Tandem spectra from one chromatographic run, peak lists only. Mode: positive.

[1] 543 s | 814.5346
814.535 100
812.566 33
812.054 25
811.623 4
792.030 5
791.529 7
203.128 5
200.120 4
117.090 3
87.041 17

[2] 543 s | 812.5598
812.561 100
810.568 12
810.079 24
809.584 23
792.031 11
791.540 17
261.169 11
203.130 16
117.089 11
87.043 55

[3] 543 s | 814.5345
814.536 100
812.559 34
812.056 31
811.622 5
810.583 3
792.034 4
791.541 5
229.142 4
203.125 4
87.043 15

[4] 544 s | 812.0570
812.055 100
810.076 21
809.579 18
792.535 15
792.031 29
791.534 23
341.191 19
233.171 14
203.128 16
87.042 76

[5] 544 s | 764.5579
764.561 100
762.870 14
762.517 10
761.535 10
755.562 7
496.338 8
175.136 8
117.089 7
101.070 15
87.042 11

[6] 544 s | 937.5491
937.551 100
935.659 10
935.535 59
933.651 5
881.482 8
835.485 7
807.426 9
751.356 7
647.264 5
307.263 9

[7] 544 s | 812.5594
812.560 100
810.577 15
810.080 14
809.577 25
792.035 12
791.526 8
365.134 6
200.124 7
87.043 50
81.030 10

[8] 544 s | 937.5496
937.548 100
935.539 36
934.652 4
933.674 4
882.488 4
808.415 6
807.404 6
779.422 4
751.348 7
321.023 4

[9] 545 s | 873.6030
873.604 100
871.636 14
871.127 16
870.674 2
870.623 2
870.102 3
869.631 2
737.498 2
365.134 3
117.090 6

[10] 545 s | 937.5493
937.550 100
935.537 24
933.698 5
933.635 4
881.476 9
807.405 9
563.341 3
365.183 3
323.257 3
307.268 5

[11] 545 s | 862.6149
547.423 26
244.168 35
233.170 33
215.146 27
186.126 32
175.132 63
157.120 24
117.090 100
101.094 21
99.080 21

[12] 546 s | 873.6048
873.602 100
871.629 21
871.123 19
870.611 3
870.115 3
863.111 2
447.298 2
233.172 2
215.147 2
117.089 5

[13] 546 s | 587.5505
587.549 100
585.472 1
585.432 1
584.460 1
438.285 1
329.205 1
283.261 1
244.163 1
234.184 1
186.125 1

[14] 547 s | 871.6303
871.628 100
870.124 15
869.621 14
868.658 21
563.378 13
505.337 13
447.295 17
175.132 21
117.090 42
99.078 13

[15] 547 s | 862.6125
331.224 26
302.207 31
273.187 53
244.162 25
233.175 41
215.143 33
186.121 30
175.133 69
117.090 100
115.072 22

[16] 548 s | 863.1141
679.461 21
621.424 21
273.187 50
244.165 57
233.175 52
215.146 58
186.123 35
175.132 90
157.122 23
117.090 100

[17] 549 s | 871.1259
871.127 100
869.143 13
868.651 11
795.554 9
679.469 11
621.414 15
563.378 13
505.337 12
175.131 11
117.090 11

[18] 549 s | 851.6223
850.062 17
807.995 39
291.219 35
262.197 26
233.175 59
176.134 22
175.132 100
117.090 82
115.075 56
99.080 22

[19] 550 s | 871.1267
871.128 100
869.145 9
868.658 14
737.503 12
679.464 15
621.416 15
563.376 12
447.294 15
175.131 11
117.090 9

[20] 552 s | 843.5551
843.557 100
841.911 6
841.575 29
841.080 30
840.911 6
839.586 5
821.563 5
821.057 7
820.558 7
87.043 29

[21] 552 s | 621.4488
621.451 100
619.532 4
619.441 18
619.367 19
618.465 5
618.440 4
433.348 5
211.092 3
209.118 3
173.136 4

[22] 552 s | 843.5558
843.557 100
841.914 3
841.582 42
841.079 34
821.055 6
820.552 6
229.141 3
203.131 3
87.043 15
81.029 3

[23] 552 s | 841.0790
841.077 100
839.098 25
838.599 14
837.571 10
837.067 13
821.058 31
820.550 18
341.190 6
203.128 12
87.042 29

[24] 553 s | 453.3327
453.336 100
451.290 9
451.215 5
450.223 5
315.156 4
283.913 4
188.035 7
187.036 73
181.007 5
119.961 4

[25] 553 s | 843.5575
843.558 100
841.910 4
841.669 3
841.583 30
841.080 29
821.555 4
821.063 6
820.553 5
87.042 22
81.031 3

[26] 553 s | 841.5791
841.583 100
839.588 19
839.106 20
838.605 24
821.557 15
821.071 24
820.546 28
203.125 12
157.120 11
87.042 54

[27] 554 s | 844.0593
844.058 100
842.084 21
841.665 7
841.578 38
841.235 4
841.081 33
821.556 6
821.052 6
820.560 9
87.042 14

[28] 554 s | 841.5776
841.578 100
839.601 24
839.106 21
838.599 33
821.573 19
821.064 34
820.558 49
227.196 29
117.089 16
87.043 70

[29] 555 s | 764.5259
764.528 100
763.021 13
762.877 12
762.522 16
737.491 5
467.304 5
409.263 5
117.089 6
101.069 6
99.079 6

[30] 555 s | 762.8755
762.875 100
760.534 38
679.465 36
525.350 29
409.269 27
233.177 43
175.132 36
117.089 46
101.069 52
99.079 48

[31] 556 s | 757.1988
679.470 52
525.355 49
447.297 52
438.285 55
409.266 62
389.251 60
233.174 53
186.122 42
175.131 53
117.090 100

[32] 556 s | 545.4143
545.418 100
543.490 8
543.454 11
543.268 9
525.375 7
404.448 8
337.100 14
283.268 7
234.119 11
233.113 61

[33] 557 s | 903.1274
903.127 100
901.613 22
901.152 9
900.643 26
900.147 18
899.679 14
899.622 6
233.171 5
175.132 9
117.090 6

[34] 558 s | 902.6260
902.624 100
900.649 24
900.579 3
900.144 26
899.641 10
899.137 4
898.656 4
737.510 3
175.132 4
117.091 4

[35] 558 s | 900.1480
900.155 100
898.635 21
898.163 33
897.672 37
795.535 20
737.500 23
679.461 26
563.371 21
117.090 39
99.080 29

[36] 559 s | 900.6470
900.648 100
898.665 21
897.678 15
795.540 10
737.499 16
679.456 13
621.418 19
563.374 20
175.132 15
117.089 9

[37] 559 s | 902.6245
902.625 100
900.650 25
900.144 22
899.651 4
899.151 2
899.121 2
679.457 2
447.293 2
175.133 3
117.090 4

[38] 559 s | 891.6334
889.659 100
563.374 41
447.293 38
331.233 35
302.208 36
244.165 31
233.176 55
175.133 85
157.123 31
117.089 96

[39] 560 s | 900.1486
900.149 100
897.666 30
795.548 14
737.508 19
679.457 23
505.331 14
447.295 16
157.119 17
117.089 29
99.079 15

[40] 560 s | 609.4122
609.414 100
607.482 3
423.368 3
267.174 4
248.165 3
227.198 4
186.128 3
117.089 8
108.083 3
99.079 4

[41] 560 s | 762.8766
762.879 100
760.535 22
737.500 22
467.311 21
447.293 19
380.246 25
175.133 24
157.122 47
101.070 36
99.079 26

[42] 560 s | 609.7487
609.748 100
447.293 4
389.257 4
267.178 5
248.165 6
247.827 4
186.128 5
175.133 6
99.077 5
81.030 6

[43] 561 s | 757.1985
525.350 63
496.328 92
467.311 93
447.285 64
438.292 72
409.267 62
389.250 80
175.133 100
157.121 86
117.090 81

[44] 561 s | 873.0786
873.080 100
871.114 18
870.604 35
870.099 38
849.577 4
711.670 10
710.669 16
692.652 7
280.259 5
87.043 12

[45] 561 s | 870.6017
870.603 100
868.125 21
867.626 31
850.582 30
850.084 47
849.572 35
711.672 23
710.668 62
692.659 28
87.043 91

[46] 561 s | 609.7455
609.748 100
563.375 4
505.332 4
411.349 3
286.866 4
273.185 5
247.828 8
186.125 5
175.132 4
117.092 5

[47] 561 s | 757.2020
563.378 56
496.333 68
467.308 64
447.296 54
409.265 53
389.253 60
175.132 76
117.090 100
99.078 64
81.030 58

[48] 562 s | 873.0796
873.079 100
871.108 21
870.601 29
870.099 34
850.578 7
850.079 12
849.575 7
710.667 16
692.655 6
87.042 13

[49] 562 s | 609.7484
609.751 100
447.297 7
409.267 4
389.255 6
302.211 5
247.831 4
244.163 5
215.143 4
117.088 6
81.030 4

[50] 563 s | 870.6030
870.605 100
868.118 17
867.619 31
850.586 16
850.073 19
849.572 27
710.671 17
692.655 21
99.078 19
87.044 70

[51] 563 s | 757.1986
505.331 39
467.310 42
447.293 50
438.292 38
389.251 44
325.220 54
262.251 41
175.131 60
157.120 42
117.089 100

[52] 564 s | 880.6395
877.680 32
291.219 60
233.175 99
175.132 93
157.122 27
117.089 100
115.076 32
108.084 34
101.096 39
99.078 30

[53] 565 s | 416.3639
416.364 100
414.321 5
397.334 3
285.031 4
201.123 3
191.109 10
152.080 12
151.074 48
150.067 14
97.103 5

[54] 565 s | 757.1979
679.457 100
621.416 82
467.309 73
438.286 81
233.176 70
186.125 76
175.134 68
157.122 64
117.091 95
99.079 73

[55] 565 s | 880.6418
878.671 37
877.667 60
349.262 39
291.218 56
262.200 49
233.176 73
204.151 38
175.134 80
117.090 100
115.075 44

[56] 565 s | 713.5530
713.556 100
711.574 4
710.566 4
577.508 3
397.235 3
323.253 5
227.200 6
175.133 4
117.088 5
87.040 5

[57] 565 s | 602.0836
467.313 76
447.289 62
409.269 66
351.224 72
248.161 65
244.169 68
175.134 85
117.092 100
99.081 64
81.030 69

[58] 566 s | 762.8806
762.870 100
759.581 38
737.502 51
563.377 35
496.330 35
467.309 50
389.254 33
325.219 35
117.089 37
101.070 39

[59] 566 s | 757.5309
757.524 100
679.464 71
563.377 75
505.338 77
467.311 70
447.296 82
409.267 93
117.091 95
99.080 66
87.042 66

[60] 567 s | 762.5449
762.538 100
737.508 47
679.465 44
621.416 37
554.368 37
447.297 44
438.288 48
325.222 50
305.874 47
101.069 44

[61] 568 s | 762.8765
762.876 100
759.575 35
679.460 28
525.348 31
467.309 34
447.297 32
438.286 31
175.133 46
117.089 36
101.096 32

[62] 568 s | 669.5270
669.526 100
667.541 9
667.455 9
666.946 5
666.450 5
401.228 4
385.193 8
365.131 5
359.217 4
87.043 7

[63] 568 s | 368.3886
368.388 100
366.137 32
313.321 1
235.127 1
209.972 1
185.998 1
161.125 2
151.075 1
106.083 1
83.087 2

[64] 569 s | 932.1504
932.148 100
930.639 35
930.160 13
929.676 21
929.173 13
927.716 5
853.584 6
737.505 5
175.131 8
117.089 5

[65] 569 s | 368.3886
368.389 100
366.139 24
365.132 1
305.699 1
270.274 1
240.196 1
186.193 1
158.050 1
102.091 1
88.075 1

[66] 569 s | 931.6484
931.646 100
929.671 18
929.172 15
928.689 4
928.638 3
795.548 3
679.464 3
175.131 3
117.091 3
87.045 3

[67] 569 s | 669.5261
669.528 100
667.561 4
667.478 6
667.418 3
666.935 5
666.530 3
666.456 7
666.210 6
365.158 3
87.042 5

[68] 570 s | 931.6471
931.648 100
929.675 19
929.167 20
928.661 6
928.144 3
927.664 2
679.462 2
233.171 4
117.089 2
87.042 2

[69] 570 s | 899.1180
899.121 100
897.143 39
896.668 26
879.598 15
879.108 27
878.600 19
203.125 18
145.084 15
117.093 15
87.043 68

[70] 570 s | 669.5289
669.530 100
667.974 4
667.778 5
667.565 3
667.493 6
667.446 7
666.716 7
665.958 3
323.256 3
117.092 3

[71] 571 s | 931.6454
931.647 100
929.670 21
929.170 22
928.663 4
928.159 3
927.667 2
796.546 2
233.175 2
175.131 2
117.090 4

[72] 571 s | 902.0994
902.100 100
900.120 22
899.622 34
899.122 34
879.594 4
879.097 10
878.596 14
313.198 3
87.043 14
81.030 4

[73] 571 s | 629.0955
629.095 100
627.500 8
627.454 5
626.506 21
625.504 32
447.292 5
215.143 5
186.122 12
175.131 9
117.088 7

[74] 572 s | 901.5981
901.600 100
899.625 36
899.123 26
897.657 4
879.597 6
879.100 6
878.595 6
849.573 3
203.128 3
87.042 13

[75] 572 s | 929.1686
929.168 100
853.585 15
795.539 16
737.498 18
679.460 19
505.336 13
233.173 14
175.132 18
117.089 22
99.079 15

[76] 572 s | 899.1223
899.124 100
897.148 13
896.644 14
880.107 11
879.604 18
879.091 49
878.611 37
203.124 22
145.085 13
87.043 69

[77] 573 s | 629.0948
629.094 100
627.504 7
627.453 4
626.504 23
625.499 23
247.829 5
215.145 5
186.123 5
117.089 7
81.030 7

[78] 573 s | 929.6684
929.669 100
928.161 20
927.192 14
795.540 15
737.510 12
679.463 12
621.423 18
505.337 17
175.130 16
117.090 24

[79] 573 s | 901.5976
901.599 100
899.626 29
899.124 23
880.084 2
879.598 7
879.098 10
878.604 7
849.595 4
203.125 3
87.042 17

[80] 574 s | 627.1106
625.502 100
621.420 8
505.329 8
317.171 17
247.829 11
215.144 10
186.126 11
157.104 10
117.089 10
81.030 8

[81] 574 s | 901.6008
901.600 100
899.628 31
899.253 3
899.119 30
898.669 3
880.089 3
879.096 11
878.593 13
287.186 3
87.042 15

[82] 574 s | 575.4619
575.464 100
573.434 13
573.366 13
525.353 5
337.108 11
320.228 6
319.227 10
289.181 6
282.277 7
249.021 5

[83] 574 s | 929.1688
929.170 100
927.192 13
853.585 10
737.502 10
679.461 10
621.421 9
563.379 9
505.341 12
175.133 10
117.089 15

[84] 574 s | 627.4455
625.502 100
621.409 7
563.375 10
447.292 12
389.252 11
317.171 29
267.175 12
233.174 8
215.144 11
117.090 10

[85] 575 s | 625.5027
625.502 100
622.422 7
621.421 12
496.335 8
447.291 10
409.268 7
317.167 16
248.168 9
215.145 7
117.090 13

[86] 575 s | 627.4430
627.450 7
625.503 100
621.419 7
505.330 7
447.290 8
389.250 10
317.172 29
215.146 10
117.090 7
99.081 6

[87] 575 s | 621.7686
619.442 60
619.371 100
447.292 72
409.271 63
267.177 56
247.832 73
227.200 63
186.124 54
175.134 45
117.090 60

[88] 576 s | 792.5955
792.599 100
790.513 5
789.622 8
789.560 5
789.059 7
788.604 5
747.497 7
389.245 5
117.092 5
87.064 5

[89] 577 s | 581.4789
581.474 100
579.360 3
578.480 7
563.493 2
545.490 2
300.167 3
299.260 7
283.278 3
281.245 5
123.113 2

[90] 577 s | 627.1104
625.499 100
621.412 9
505.328 9
447.292 9
317.171 53
248.164 8
247.829 12
186.124 8
175.134 10
117.089 8

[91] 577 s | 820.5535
820.553 100
818.582 23
818.089 29
816.560 10
798.051 17
797.547 8
764.845 9
764.526 16
764.195 18
117.091 12

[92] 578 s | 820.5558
820.555 100
818.581 37
818.078 16
817.625 12
816.564 8
798.054 9
797.546 8
764.852 9
764.534 9
764.192 18

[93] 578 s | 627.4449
625.503 100
621.429 8
447.295 10
389.251 10
317.171 26
305.873 17
267.183 9
247.828 10
215.143 8
117.092 9

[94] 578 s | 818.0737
818.072 94
816.569 44
816.049 53
815.568 96
815.046 73
814.542 100
797.553 44
764.535 40
764.202 33
175.133 20

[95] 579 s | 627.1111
625.501 100
625.389 8
621.419 9
525.352 7
505.336 8
447.294 11
409.270 8
317.174 8
305.870 7
117.089 9

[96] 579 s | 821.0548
821.054 100
819.081 23
818.576 45
818.080 35
798.046 16
797.552 11
768.528 12
765.192 11
764.191 15
157.123 19

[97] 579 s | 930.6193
930.621 100
928.641 20
928.142 31
737.510 19
621.419 14
563.377 17
505.337 13
447.291 14
389.253 15
87.043 18

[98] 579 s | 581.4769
581.476 100
579.894 4
579.557 3
579.500 4
579.346 4
413.378 5
412.364 4
411.362 18
228.204 3
101.071 5

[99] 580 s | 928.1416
928.146 90
925.652 25
907.624 56
795.543 43
679.477 27
563.379 27
447.295 31
175.131 45
117.090 45
87.042 100

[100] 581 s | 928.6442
928.647 100
926.672 21
908.111 33
907.617 47
795.546 22
621.413 26
563.368 19
389.249 22
117.089 21
87.044 88

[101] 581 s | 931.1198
931.121 100
929.158 22
928.646 28
928.145 25
908.118 5
907.610 6
505.339 3
117.089 4
99.079 3
87.043 9

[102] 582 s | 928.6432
928.650 100
926.693 20
926.164 21
925.662 26
908.115 23
907.621 50
621.416 16
203.129 23
117.090 18
87.042 50

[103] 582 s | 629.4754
629.479 100
627.511 14
627.484 13
626.506 52
563.378 9
318.176 29
317.173 100
267.178 12
117.089 20
87.044 10

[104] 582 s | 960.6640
960.666 100
958.701 18
958.190 12
957.684 8
957.180 10
956.787 4
853.609 5
792.595 7
115.073 4
99.078 3

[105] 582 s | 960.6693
960.667 100
958.691 19
958.333 4
958.190 22
957.679 8
957.170 5
795.555 3
679.454 3
337.106 3
117.089 7

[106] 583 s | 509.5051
509.505 100
310.313 18
299.302 15
282.280 88
281.294 16
271.278 21
254.247 97
226.217 13
160.946 14
142.937 44

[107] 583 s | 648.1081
648.109 100
646.438 5
645.507 8
645.454 7
563.375 6
338.113 11
337.104 100
337.052 5
175.135 5
117.089 10

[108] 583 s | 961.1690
961.170 100
959.658 26
959.188 12
958.692 19
958.185 18
957.998 3
957.666 5
957.187 2
313.196 3
117.090 5

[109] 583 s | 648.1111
648.109 100
646.437 7
609.442 7
608.429 7
338.111 18
337.106 94
331.228 6
186.124 5
175.131 8
117.091 11

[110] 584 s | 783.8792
783.875 100
782.256 6
782.207 20
781.888 17
781.538 15
781.207 15
780.560 6
737.496 9
496.837 6
117.090 8

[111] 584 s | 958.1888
958.191 100
956.223 33
955.718 23
795.552 26
737.503 28
621.420 28
563.382 21
447.295 24
175.132 38
117.089 54

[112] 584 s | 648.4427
648.442 100
646.793 6
646.454 5
338.108 5
337.104 48
273.189 4
215.143 6
186.125 6
175.131 6
81.029 5

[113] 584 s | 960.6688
960.666 100
958.693 18
958.187 17
957.990 3
957.666 3
957.189 3
854.582 3
795.543 3
737.503 3
87.044 3

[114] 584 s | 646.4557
608.425 32
563.385 31
561.356 26
389.251 38
337.101 100
305.873 37
267.178 36
233.175 32
186.121 26
117.089 71

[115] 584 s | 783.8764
783.870 100
782.217 24
781.883 28
781.595 7
781.537 24
781.203 9
525.354 7
117.089 6
99.079 7
87.042 9

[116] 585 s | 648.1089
648.109 100
646.444 5
338.108 5
337.105 36
267.177 4
247.832 5
244.165 5
186.121 4
175.132 4
117.088 5

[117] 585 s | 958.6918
958.696 100
957.171 14
955.702 13
911.624 12
737.502 17
679.459 20
621.417 20
447.299 12
175.133 19
117.090 28

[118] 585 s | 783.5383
783.540 100
781.890 31
781.549 20
781.214 9
780.242 6
737.499 6
554.372 6
525.345 6
186.121 7
117.089 8

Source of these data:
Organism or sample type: Homo sapiens
Instrument: maXis
Material: feces
Data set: Danone fermentation study
Keywords: fecal, fermentation, fermented foods
